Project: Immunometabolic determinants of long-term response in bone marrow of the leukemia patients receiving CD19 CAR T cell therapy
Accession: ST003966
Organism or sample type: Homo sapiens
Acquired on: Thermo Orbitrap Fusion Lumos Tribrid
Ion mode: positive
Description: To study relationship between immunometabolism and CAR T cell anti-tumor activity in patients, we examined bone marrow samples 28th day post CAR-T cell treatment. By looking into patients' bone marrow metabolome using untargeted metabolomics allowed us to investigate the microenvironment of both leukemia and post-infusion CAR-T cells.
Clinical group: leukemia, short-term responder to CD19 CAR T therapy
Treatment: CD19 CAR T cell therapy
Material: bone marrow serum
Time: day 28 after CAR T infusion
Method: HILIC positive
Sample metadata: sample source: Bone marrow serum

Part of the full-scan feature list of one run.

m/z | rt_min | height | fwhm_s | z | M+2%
396.3108 | 5.23 | 1.1e6 | 4 | 1 | -
543.3258 | 5.23 | 5.7e5 | 19 | - | -
580.4073 | 5.23 | 2.8e5 | 9 | - | -
757.6210 | 5.23 | 7.5e5 | 4 | 1 | -
759.6354 | 5.23 | 6.6e5 | 5 | 1 | -
504.3075 | 5.23 | 4.4e5 | 30 | - | -
358.2952 | 5.23 | 4.1e5 | 9 | - | -
95.0603 | 5.23 | 3.5e5 | 21 | - | -
92.0369 | 5.23 | 3.2e5 | 4 | - | -
384.3107 | 5.23 | 2.7e5 | 5 | - | -
253.1046 | 5.23 | 2.5e5 | 3 | - | -
582.4236 | 5.23 | 2.0e5 | 7 | - | -
519.3256 | 5.24 | 1.9e6 | 19 | - | -
81.0447 | 5.24 | 1.5e6 | 7 | - | -
130.1590 | 5.24 | 1.4e6 | 31 | - | -
478.3288 | 5.24 | 9.3e5 | 10 | - | -
124.0841 | 5.24 | 6.9e5 | 17 | - | -
578.3925 | 5.24 | 6.0e5 | 5 | - | -
175.0866 | 5.24 | 5.0e5 | 24 | - | -
337.2737 | 5.24 | 4.2e5 | 17 | - | -
727.5739 | 5.24 | 4.2e5 | 3 | - | -
264.1511 | 5.24 | 3.3e5 | 5 | - | -
125.0903 | 5.24 | 2.2e5 | 14 | - | -
124.3352 | 5.24 | 2.0e5 | 15 | - | -
100.1121 | 5.24 | 1.9e5 | 7 | - | -
554.3926 | 5.25 | 1.7e6 | 8 | - | -
392.2794 | 5.25 | 7.2e5 | 4 | - | -
251.1854 | 5.25 | 1.9e5 | 4 | - | -
124.3374 | 5.25 | 1.9e5 | 9 | - | -
328.2482 | 5.26 | 1.3e6 | 6 | 1 | -
526.2923 | 5.26 | 4.9e5 | 52 | - | -
725.5561 | 5.26 | 2.6e5 | 3 | - | -
143.0816 | 5.26 | 2.1e5 | 21 | - | -
313.1549 | 5.27 | 1.3e6 | 7 | 1 | -
101.1073 | 5.27 | 6.3e5 | 16 | - | -
516.3062 | 5.27 | 2.2e5 | 26 | - | -
352.3206 | 5.27 | 1.9e5 | 10 | - | -
78.1762 | 5.27 | 1.9e5 | 3 | - | -
78.1748 | 5.28 | 4.3e5 | 4 | - | -
717.5895 | 5.28 | 4.2e5 | 4 | - | -
331.2051 | 5.28 | 2.3e5 | 3 | - | -
187.0715 | 5.28 | 2.1e5 | 11 | - | -
361.2737 | 5.28 | 2.0e5 | 8 | - | -
356.1680 | 5.28 | 1.9e5 | 8 | - | -
196.1444 | 5.29 | 4.7e5 | 20 | - | -
77.9509 | 5.29 | 2.6e5 | 3 | - | -
438.2980 | 5.29 | 2.5e5 | 7 | - | -
502.2924 | 5.30 | 1.6e6 | 40 | - | -
689.5584 | 5.30 | 1.6e6 | 3 | 1 | -
271.0926 | 5.30 | 4.1e5 | 4 | - | -
470.3142 | 5.30 | 4.0e5 | 7 | - | -
330.2461 | 5.31 | 3.9e5 | 5 | - | -
99.0916 | 5.31 | 2.4e5 | 21 | - | -
673.5272 | 5.32 | 1.6e6 | 3 | 1 | -
457.3047 | 5.32 | 1.9e5 | 6 | - | -
104.9923 | 5.32 | 1.7e5 | 5 | - | -
480.3082 | 5.33 | 1.9e6 | 17 | 1 | -
508.3758 | 5.33 | 1.8e6 | 20 | 1 | -
366.2638 | 5.33 | 1.6e6 | 4 | 1 | -
356.2795 | 5.33 | 1.1e6 | 6 | 1 | -
503.2959 | 5.33 | 5.3e5 | 14 | - | -
249.1597 | 5.33 | 2.0e5 | 6 | - | -
173.0710 | 5.33 | 1.8e5 | 3 | - | -
87.0441 | 5.33 | 1.7e5 | 6 | - | -
74.0964 | 5.34 | 1.8e6 | 3 | - | -
125.1073 | 5.34 | 1.5e6 | 10 | - | -
81.0447 | 5.34 | 1.2e6 | 4 | - | -
120.0808 | 5.34 | 1.1e6 | 27 | - | -
330.2640 | 5.34 | 5.9e5 | 8 | - | -
312.1304 | 5.34 | 5.4e5 | 6 | - | -
113.1073 | 5.34 | 3.3e5 | 4 | - | -
585.2704 | 5.34 | 3.2e5 | 9 | - | -
302.1965 | 5.34 | 3.0e5 | 11 | - | -
661.5274 | 5.34 | 2.0e5 | 3 | - | -
165.1386 | 5.34 | 1.9e5 | 6 | - | -
138.0913 | 5.34 | 1.9e5 | 6 | - | -
527.2957 | 5.34 | 1.8e5 | 5 | - | -
647.5121 | 5.35 | 1.1e6 | 3 | 1 | -
156.1131 | 5.35 | 5.8e5 | 63 | - | -
500.2762 | 5.35 | 2.8e5 | 5 | - | -
163.0502 | 5.35 | 2.3e5 | 10 | - | -
267.2067 | 5.35 | 2.3e5 | 7 | - | -
262.1915 | 5.35 | 2.0e5 | 7 | - | -
506.3601 | 5.36 | 1.2e6 | 4 | 1 | -
141.0658 | 5.36 | 5.4e5 | 15 | - | -
82.0525 | 5.36 | 4.4e5 | 13 | - | -
210.1601 | 5.36 | 4.4e5 | 10 | - | -
115.1230 | 5.36 | 3.2e5 | 16 | - | -
180.0880 | 5.36 | 2.9e5 | 6 | - | -
645.4957 | 5.36 | 2.6e5 | 3 | - | -
115.0866 | 5.36 | 2.3e5 | 10 | - | -
88.0505 | 5.36 | 2.3e5 | 6 | - | -
189.1134 | 5.36 | 1.7e5 | 10 | - | -
454.2927 | 5.37 | 1.6e6 | 9 | 1 | -
169.0607 | 5.37 | 8.0e5 | 29 | - | -
494.3599 | 5.37 | 5.4e5 | 3 | - | -
414.3217 | 5.37 | 2.8e5 | 5 | - | -
313.2737 | 5.37 | 2.7e5 | 10 | - | -
137.1073 | 5.37 | 2.5e5 | 26 | - | -
253.1046 | 5.37 | 2.0e5 | 6 | - | -
283.1747 | 5.37 | 1.7e5 | 6 | - | -
340.2481 | 5.38 | 1.5e6 | 5 | 1 | -
412.3058 | 5.38 | 4.8e5 | 5 | - | -
444.3799 | 5.38 | 2.6e5 | 11 | - | -
380.1675 | 5.38 | 2.5e5 | 9 | - | -
127.0866 | 5.38 | 2.4e5 | 8 | - | -
302.2150 | 5.39 | 1.6e6 | 3 | - | -
160.0798 | 5.39 | 4.0e5 | 12 | - | -
130.0651 | 5.39 | 4.0e5 | 7 | - | -
166.0723 | 5.39 | 2.4e5 | 6 | - | -
116.1070 | 5.39 | 2.2e5 | 11 | - | -
86.0601 | 5.39 | 1.9e5 | 8 | - | -
112.0586 | 5.40 | 7.8e5 | 18 | - | -
348.1353 | 5.40 | 7.0e5 | 7 | 1 | -
102.1277 | 5.40 | 6.7e5 | 14 | - | -
219.0571 | 5.40 | 6.2e5 | 41 | - | -
208.1332 | 5.40 | 2.9e5 | 6 | - | -
208.1696 | 5.40 | 1.7e5 | 4 | - | -
158.1539 | 5.41 | 1.5e6 | 14 | - | -
592.4694 | 5.41 | 4.6e5 | 2 | - | -
181.0285 | 5.41 | 3.2e5 | 9 | - | -
343.2953 | 5.41 | 2.5e5 | 6 | - | -
200.9965 | 5.41 | 2.1e5 | 6 | - | -
552.4012 | 5.42 | 5.7e5 | 2 | - | -
170.1287 | 5.42 | 4.3e5 | 8 | - | -
540.3660 | 5.42 | 4.0e5 | 3 | - | -
300.1997 | 5.42 | 3.6e5 | 2 | - | -
452.2774 | 5.42 | 3.4e5 | 7 | - | -
479.3321 | 5.42 | 2.7e5 | 6 | - | -
572.3700 | 5.42 | 1.8e6 | 3 | 1 | -
178.2866 | 5.42 | 1.6e6 | 2 | - | -
98.9841 | 5.42 | 9.8e5 | 9 | - | -
124.9998 | 5.42 | 8.5e5 | 5 | - | -
358.2589 | 5.42 | 4.4e5 | 5 | - | -
388.3061 | 5.42 | 3.8e5 | 3 | - | -
172.0869 | 5.42 | 2.8e5 | 6 | - | -
178.1227 | 5.42 | 2.4e5 | 5 | - | -
81.0447 | 5.43 | 1.1e6 | 6 | - | -
386.2899 | 5.43 | 6.3e5 | 5 | - | -
538.3863 | 5.43 | 5.9e5 | 3 | - | -
264.1511 | 5.43 | 2.4e5 | 5 | - | -
582.4238 | 5.44 | 1.9e6 | 3 | 1 | -
536.3713 | 5.44 | 6.4e5 | 3 | - | -
602.3932 | 5.44 | 5.6e5 | 2 | - | -
302.2328 | 5.45 | 6.1e5 | 8 | - | -
338.2325 | 5.45 | 5.3e5 | 5 | - | -
131.0920 | 5.45 | 4.6e5 | 3 | - | -
130.5907 | 5.46 | 5.9e5 | 2 | - | -
130.5883 | 5.46 | 5.5e5 | 3 | - | -
226.1803 | 5.48 | 4.0e5 | 7 | - | -
464.3136 | 5.49 | 1.4e6 | 2 | - | -
502.3287 | 5.49 | 1.1e6 | 4 | - | -
124.3352 | 5.49 | 8.2e5 | 4 | - | -
534.2954 | 5.50 | 7.7e5 | 5 | - | -
124.3374 | 5.50 | 4.3e5 | 3 | - | -
516.3061 | 5.52 | 1.1e6 | 2 | - | -
339.2893 | 5.52 | 1.0e6 | 2 | - | -
312.2171 | 5.52 | 9.8e5 | 5 | 1 | -
202.1801 | 5.52 | 5.6e5 | 14 | - | -
210.1601 | 5.52 | 4.4e5 | 11 | - | -
171.1492 | 5.52 | 3.2e5 | 16 | - | -
288.2535 | 5.52 | 3.0e5 | 13 | - | -
146.0601 | 5.52 | 2.2e5 | 4 | - | -
141.1022 | 5.52 | 1.8e5 | 3 | - | -
248.1476 | 5.53 | 9.4e5 | 6 | - | -
129.1022 | 5.53 | 6.8e5 | 25 | - | -
242.2228 | 5.53 | 5.4e5 | 9 | - | -
480.3444 | 5.53 | 4.7e5 | 2 | - | -
166.0723 | 5.53 | 4.7e5 | 3 | - | -
414.3214 | 5.53 | 4.0e5 | 2 | - | -
115.0866 | 5.53 | 3.4e5 | 5 | - | -
94.0651 | 5.53 | 3.3e5 | 3 | - | -
177.1387 | 5.53 | 3.1e5 | 14 | - | -
97.0396 | 5.53 | 2.9e5 | 3 | - | -
108.0556 | 5.53 | 2.7e5 | 5 | - | -
291.2532 | 5.53 | 2.5e5 | 15 | - | -
348.1354 | 5.53 | 2.4e5 | 2 | - | -
332.2079 | 5.53 | 2.2e5 | 5 | - | -
285.0944 | 5.53 | 2.0e5 | 15 | - | -
296.1495 | 5.53 | 2.0e5 | 9 | - | -
356.1679 | 5.53 | 1.8e5 | 5 | - | -
416.2639 | 5.53 | 1.7e5 | 4 | - | -
266.1656 | 5.53 | 1.7e5 | 15 | - | -
138.0914 | 5.53 | 1.7e5 | 9 | - | -
189.1135 | 5.53 | 1.6e5 | 6 | - | -
490.2907 | 5.54 | 1.3e6 | 2 | - | -
530.3233 | 5.54 | 9.6e5 | 2 | - | -
298.1148 | 5.54 | 5.2e5 | 4 | - | -
169.0607 | 5.54 | 4.0e5 | 9 | - | -
149.0961 | 5.54 | 3.5e5 | 15 | - | -
118.0651 | 5.54 | 3.3e5 | 6 | - | -
228.0198 | 5.54 | 3.3e5 | 18 | - | -
294.1338 | 5.54 | 3.0e5 | 14 | - | -
194.1176 | 5.54 | 2.6e5 | 9 | - | -
262.1915 | 5.54 | 2.4e5 | 12 | - | -
91.0542 | 5.54 | 2.1e5 | 11 | - | -
90.0549 | 5.54 | 1.9e5 | 12 | - | -
92.0369 | 5.54 | 1.8e5 | 31 | - | -
158.1539 | 5.55 | 1.5e6 | 4 | 1 | -
627.5342 | 5.55 | 1.4e6 | 3 | 1 | 25
